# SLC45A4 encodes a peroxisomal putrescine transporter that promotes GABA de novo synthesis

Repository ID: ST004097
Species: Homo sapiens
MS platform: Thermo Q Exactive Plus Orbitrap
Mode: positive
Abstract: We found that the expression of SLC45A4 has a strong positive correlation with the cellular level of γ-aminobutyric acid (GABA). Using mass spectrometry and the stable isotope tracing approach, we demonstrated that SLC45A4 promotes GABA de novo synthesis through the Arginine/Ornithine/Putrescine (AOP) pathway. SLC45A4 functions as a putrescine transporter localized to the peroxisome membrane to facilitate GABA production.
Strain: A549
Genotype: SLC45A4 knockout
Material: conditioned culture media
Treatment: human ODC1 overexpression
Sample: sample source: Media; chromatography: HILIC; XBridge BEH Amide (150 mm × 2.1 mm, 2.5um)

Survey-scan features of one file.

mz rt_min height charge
474.291 5.89 5.1e4 -
159.113 5.89 4.8e4 -
419.315 5.89 4.8e4 -
267.144 5.89 4.2e4 -
225.021 5.89 4.2e4 -
129.102 5.89 1.8e5 -
553.117 5.89 1.4e5 -
538.880 5.89 1.0e5 -
559.124 5.89 1.0e5 -
146.118 5.89 6.0e4 -
813.196 5.89 5.9e4 -
337.074 5.89 5.7e4 -
791.211 5.89 4.4e4 -
416.285 5.89 4.4e4 -
340.165 5.89 4.2e4 -
182.139 5.89 4.1e4 -
208.133 5.89 4.0e4 -
234.170 5.90 8.6e4 -
284.163 5.90 8.1e4 -
755.254 5.90 5.2e4 -
270.148 5.90 4.9e4 -
180.095 5.90 4.4e4 -
120.056 5.90 4.1e4 -
160.181 5.90 8.2e4 -
158.097 5.90 5.1e4 -
281.056 5.91 1.9e5 -
490.270 5.91 9.6e4 -
606.369 5.91 6.9e4 -
222.113 5.91 6.7e4 -
227.139 5.91 4.6e4 -
99.091 5.91 4.3e4 -
209.138 5.91 4.3e4 -
82.053 5.91 4.2e4 -
96.056 5.91 4.2e4 -
715.304 5.91 1.8e5 -
181.170 5.91 1.3e5 -
775.241 5.91 1.2e5 1
327.133 5.91 7.7e4 -
149.081 5.91 6.7e4 -
241.148 5.91 5.9e4 -
520.333 5.91 5.2e4 -
272.171 5.91 4.6e4 -
240.152 5.91 4.1e4 -
224.128 5.92 1.4e5 -
256.133 5.92 7.2e4 -
395.182 5.92 7.1e4 -
416.249 5.92 6.1e4 -
141.102 5.92 5.8e4 -
206.129 5.92 5.7e4 -
268.175 5.92 5.2e4 -
438.379 5.92 4.8e4 -
358.207 5.92 1.0e5 -
198.097 5.92 9.6e4 -
177.143 5.92 7.3e4 -
197.121 5.92 7.1e4 -
530.116 5.92 6.7e4 -
296.100 5.92 5.0e4 -
94.066 5.92 5.0e4 -
294.206 5.92 5.0e4 -
120.091 5.92 4.8e4 -
227.187 5.92 4.5e4 -
304.110 5.92 4.2e4 -
209.102 5.93 1.5e5 -
392.171 5.93 1.0e5 -
264.087 5.93 8.9e4 -
759.266 5.93 8.0e4 -
123.085 5.93 5.8e4 -
235.118 5.93 5.7e4 -
160.097 5.93 5.0e4 -
377.129 5.93 4.7e4 -
215.223 5.93 4.4e4 -
394.353 5.93 4.3e4 -
214.988 5.93 1.8e5 -
588.959 5.93 1.5e5 -
573.935 5.93 1.1e5 -
295.025 5.93 1.1e5 -
350.149 5.93 8.8e4 -
348.111 5.93 8.7e4 -
496.178 5.93 7.4e4 -
562.344 5.93 6.9e4 -
573.911 5.93 6.8e4 -
159.970 5.93 5.5e4 -
716.305 5.93 5.3e4 -
103.087 5.93 5.1e4 -
212.164 5.93 4.6e4 -
380.254 5.93 4.4e4 -
155.076 5.93 4.2e4 -
258.065 5.94 1.3e5 -
277.211 5.94 1.2e5 -
535.119 5.94 1.1e5 -
336.052 5.94 8.2e4 -
202.001 5.94 7.5e4 -
89.116 5.94 6.9e4 -
327.153 5.94 6.6e4 -
221.078 5.94 5.5e4 -
345.231 5.94 5.3e4 -
416.285 5.94 4.7e4 -
359.056 5.94 4.6e4 -
170.137 5.94 4.5e4 -
464.114 5.94 3.8e4 -
401.207 5.95 1.1e5 -
275.047 5.95 1.1e5 -
382.139 5.95 1.0e5 -
556.909 5.95 1.0e5 -
396.166 5.95 9.2e4 -
553.913 5.95 7.6e4 -
591.938 5.95 6.8e4 -
534.127 5.95 5.9e4 -
226.165 5.95 5.8e4 -
548.364 5.95 5.5e4 -
465.111 5.95 5.1e4 -
386.238 5.95 4.6e4 -
441.152 5.95 4.4e4 -
228.196 5.95 4.1e4 -
521.169 5.95 1.5e5 -
230.079 5.95 1.2e5 -
248.170 5.95 9.0e4 -
218.033 5.95 6.1e4 -
224.149 5.95 4.8e4 -
342.212 5.95 4.2e4 -
139.061 5.96 1.8e5 -
100.051 5.96 7.0e4 -
158.012 5.96 6.0e4 -
518.317 5.96 5.8e4 -
230.140 5.96 4.3e4 -
584.357 5.96 4.1e4 -
117.066 5.96 4.1e4 -
576.911 5.96 5.3e4 -
141.066 5.96 4.7e4 -
155.118 5.96 4.6e4 -
182.081 5.96 4.1e4 -
221.140 5.97 1.4e5 -
402.233 5.97 7.2e4 -
152.071 5.97 6.5e4 -
237.144 5.97 5.2e4 -
103.131 5.97 4.9e4 -
93.022 5.97 4.0e4 -
304.284 5.97 4.0e4 -
167.118 5.97 3.9e4 -
296.171 5.97 4.9e4 -
123.100 5.97 4.0e4 -
459.102 5.98 5.8e4 -
116.046 5.98 5.3e4 -
126.066 5.98 3.8e4 -
178.072 5.98 3.8e4 -
202.084 5.98 1.8e5 -
320.065 5.98 1.3e5 -
263.160 5.98 1.1e5 -
339.060 5.98 7.9e4 -
162.112 5.98 7.1e4 -
253.128 5.98 6.4e4 -
240.028 5.98 6.4e4 -
259.072 5.98 5.2e4 -
157.050 5.98 4.9e4 -
238.165 5.98 4.1e4 -
182.139 5.98 4.0e4 -
172.097 5.98 4.0e4 -
144.040 5.99 1.5e5 -
263.061 5.99 1.3e5 -
113.108 5.99 1.3e5 -
141.041 5.99 1.2e5 -
335.182 5.99 6.3e4 -
146.081 5.99 4.9e4 -
188.128 5.99 4.3e4 -
244.079 5.99 4.2e4 -
227.089 5.99 4.1e4 -
297.217 5.99 3.8e4 -
407.075 5.99 3.7e4 -
182.067 5.99 9.1e4 -
116.107 5.99 8.1e4 -
195.114 5.99 6.1e4 -
158.067 5.99 5.4e4 -
325.197 5.99 5.1e4 -
124.024 5.99 4.4e4 -
460.275 5.99 4.1e4 -
138.030 5.99 3.9e4 -
113.035 5.99 3.7e4 -
186.113 5.99 3.7e4 -
182.102 6.00 5.1e4 -
277.105 6.01 4.5e4 -
332.183 6.01 4.1e4 -
272.170 6.01 4.0e4 -
130.061 6.01 5.8e4 -
96.056 6.01 4.6e4 -
120.056 6.01 4.1e4 -
146.092 6.01 3.8e4 -
474.291 6.01 3.7e4 -
127.087 6.02 8.1e4 -
183.051 6.02 4.9e4 -
584.356 6.02 3.9e4 -
90.055 6.02 6.9e4 -
204.052 6.02 5.7e4 -
178.881 6.02 5.6e4 -
240.152 6.02 4.1e4 -
119.086 6.02 3.7e4 -
202.994 6.03 1.5e5 -
181.015 6.03 4.5e4 -
244.190 6.03 4.2e4 -
166.098 6.03 3.9e4 -
141.102 6.03 3.9e4 -
121.040 6.03 3.9e4 -
176.997 6.03 1.5e5 -
157.974 6.03 1.3e5 -
253.044 6.03 1.0e5 -
197.968 6.03 7.3e4 -
178.022 6.03 6.1e4 -
227.992 6.03 4.3e4 -
242.053 6.03 3.9e4 -
187.058 6.04 8.7e4 -
134.118 6.04 4.8e4 -
201.026 6.04 4.2e4 -
101.060 6.04 3.9e4 -
180.049 6.05 8.1e4 -
220.044 6.05 7.9e4 -
141.114 6.05 7.0e4 -
301.021 6.05 6.0e4 -
249.049 6.05 5.5e4 -
422.988 6.05 5.0e4 -
140.057 6.05 4.9e4 -
419.315 6.05 3.7e4 -
139.988 6.05 1.6e5 -
111.017 6.05 1.1e5 -
205.033 6.05 1.0e5 -
182.978 6.05 9.9e4 -
205.068 6.05 4.6e4 -
231.084 6.06 1.7e5 -
203.934 6.06 7.7e4 -
78.956 6.06 7.0e4 -
254.005 6.06 6.5e4 -
275.110 6.07 1.5e5 -
152.203 6.07 8.1e4 -
224.881 6.07 6.4e4 -
319.136 6.08 1.2e5 -
239.947 6.08 6.2e4 -
227.187 6.08 5.4e4 -
363.162 6.08 5.2e4 -
185.165 6.08 4.0e4 -
286.942 6.08 4.0e4 -
252.928 6.09 1.1e5 -
526.883 6.09 9.8e4 -
157.170 6.09 6.8e4 -
577.871 6.09 5.8e4 -
323.929 6.09 5.7e4 -
464.883 6.09 5.6e4 -
548.865 6.09 5.5e4 -
289.162 6.09 4.9e4 -
333.188 6.09 3.8e4 -
302.974 6.09 1.2e5 -
241.973 6.09 1.1e5 -
295.935 6.09 6.3e4 -
630.867 6.09 5.2e4 -
147.169 6.09 3.8e4 -
524.904 6.10 1.1e5 -
340.882 6.10 9.6e4 -
274.936 6.10 9.2e4 -
243.120 6.10 6.5e4 -
156.088 6.10 1.7e5 -
285.056 6.10 1.7e5 -
400.903 6.10 1.4e5 -
206.028 6.10 1.4e5 -
242.962 6.10 1.3e5 -
241.116 6.10 1.2e5 -
462.904 6.10 1.1e5 -
356.913 6.10 1.1e5 -
216.129 6.10 1.0e5 -
212.936 6.10 9.3e4 -
245.136 6.10 8.9e4 -
313.235 6.10 8.7e4 -
271.115 6.10 5.8e4 -
419.970 6.11 1.8e5 -
172.058 6.11 1.7e5 -
233.099 6.11 1.7e5 -
399.178 6.11 1.4e5 -
482.906 6.11 1.2e5 -
177.038 6.11 1.1e5 -
229.962 6.11 6.9e4 -
360.924 6.11 6.8e4 -
231.120 6.11 6.8e4 -
187.094 6.11 5.6e4 -
306.160 6.11 5.0e4 -
156.042 6.11 1.9e5 -
135.003 6.11 1.8e5 -
338.108 6.11 1.3e5 -
262.113 6.11 1.1e5 -
237.967 6.11 9.1e4 -
648.891 6.11 8.4e4 -
163.112 6.11 6.1e4 -
438.942 6.12 1.6e5 -
438.916 6.12 1.3e5 -
286.126 6.12 1.2e5 -
266.892 6.12 1.1e5 -
287.146 6.12 1.0e5 -
422.885 6.12 9.6e4 -
262.134 6.12 9.2e4 -
501.974 6.12 8.4e4 -
268.915 6.12 7.3e4 -
385.210 6.12 1.1e5 -
212.004 6.12 8.7e4 -
465.267 6.12 8.6e4 -
128.907 6.12 8.0e4 -
199.094 6.12 5.6e4 -
448.979 6.13 1.8e5 -
526.964 6.13 1.8e5 -
303.141 6.13 1.2e5 -
274.962 6.13 8.3e4 -
259.115 6.13 1.6e5 -
246.951 6.13 1.2e5 -
481.916 6.13 1.1e5 -
120.987 6.13 8.9e4 -
592.940 6.14 1.8e5 -
543.998 6.14 1.7e5 -
326.957 6.14 1.6e5 -
82.027 6.14 1.5e5 -
251.952 6.14 1.3e5 -
608.936 6.14 1.2e5 -
447.076 6.14 1.0e5 -
106.046 6.14 8.1e4 -
365.073 6.14 1.4e5 -
530.982 6.14 1.3e5 -
614.956 6.14 1.2e5 -
487.189 6.14 1.2e5 -
377.946 6.14 8.0e4 -
574.910 6.15 1.6e5 -
586.890 6.15 1.6e5 -
961.463 6.15 1.2e5 -
604.954 6.15 1.1e5 -
308.933 6.15 9.3e4 -
787.958 6.15 1.6e5 -
331.209 6.15 1.2e5 -
433.289 6.15 1.2e5 -
682.972 6.15 9.8e4 -
830.006 6.15 9.2e4 -
582.273 6.16 1.5e5 -
908.483 6.16 1.5e5 -
912.954 6.16 1.2e5 -
322.970 6.16 1.2e5 -
745.613 6.16 1.1e5 -
932.444 6.16 9.5e4 -
80.948 6.16 1.8e5 -
810.917 6.16 1.7e5 -
643.485 6.16 1.7e5 -
879.462 6.16 1.6e5 -
351.209 6.16 1.6e5 -
389.230 6.16 1.4e5 -
437.235 6.16 1.4e5 -
493.013 6.16 1.1e5 -
821.419 6.16 9.1e4 -
832.899 6.17 1.8e5 -
850.441 6.17 1.6e5 -
645.935 6.17 1.6e5 -
625.943 6.17 1.6e5 -
518.014 6.17 1.5e5 -
626.000 6.17 1.5e5 -
672.997 6.17 1.4e5 -
486.976 6.17 1.3e5 -
498.990 6.17 1.9e5 -
561.484 6.17 1.8e5 -
631.004 6.17 1.6e5 -
806.990 6.17 1.5e5 -
123.003 6.17 1.5e5 -
854.998 6.17 1.4e5 -
284.993 6.17 1.3e5 -
914.901 6.17 1.2e5 -
814.499 6.17 1.1e5 -
556.010 6.17 1.1e5 -
580.994 6.17 1.1e5 -
432.714 6.17 9.0e4 -
271.981 6.18 1.7e5 -
672.005 6.18 1.6e5 -
903.915 6.18 1.5e5 -
554.999 6.18 1.3e5 -
719.927 6.18 1.1e5 -
504.950 6.18 9.1e4 -
206.040 6.18 8.5e4 -
960.963 6.18 1.9e5 -
502.940 6.18 1.4e5 -
704.980 6.19 1.7e5 -
871.951 6.19 1.5e5 -
446.956 6.19 1.5e5 -
896.001 6.19 1.4e5 -
756.950 6.19 1.3e5 -
304.074 6.19 1.1e5 -
104.009 6.19 1.1e5 -
809.940 6.19 1.8e5 -
748.003 6.19 1.4e5 -
993.007 6.19 1.2e5 -
229.025 6.19 1.1e5 -
128.907 6.19 1.0e5 -
353.976 6.20 1.2e5 -
604.433 6.20 1.8e5 -
750.896 6.20 1.6e5 -
187.046 6.20 1.6e5 -
543.941 6.20 1.4e5 -
350.789 6.20 1.4e5 -
386.077 6.20 9.0e4 -
581.949 6.20 8.7e4 -
393.209 6.21 2.0e5 -
727.932 6.21 1.9e5 -
674.944 6.21 1.6e5 -
810.916 6.21 1.4e5 -
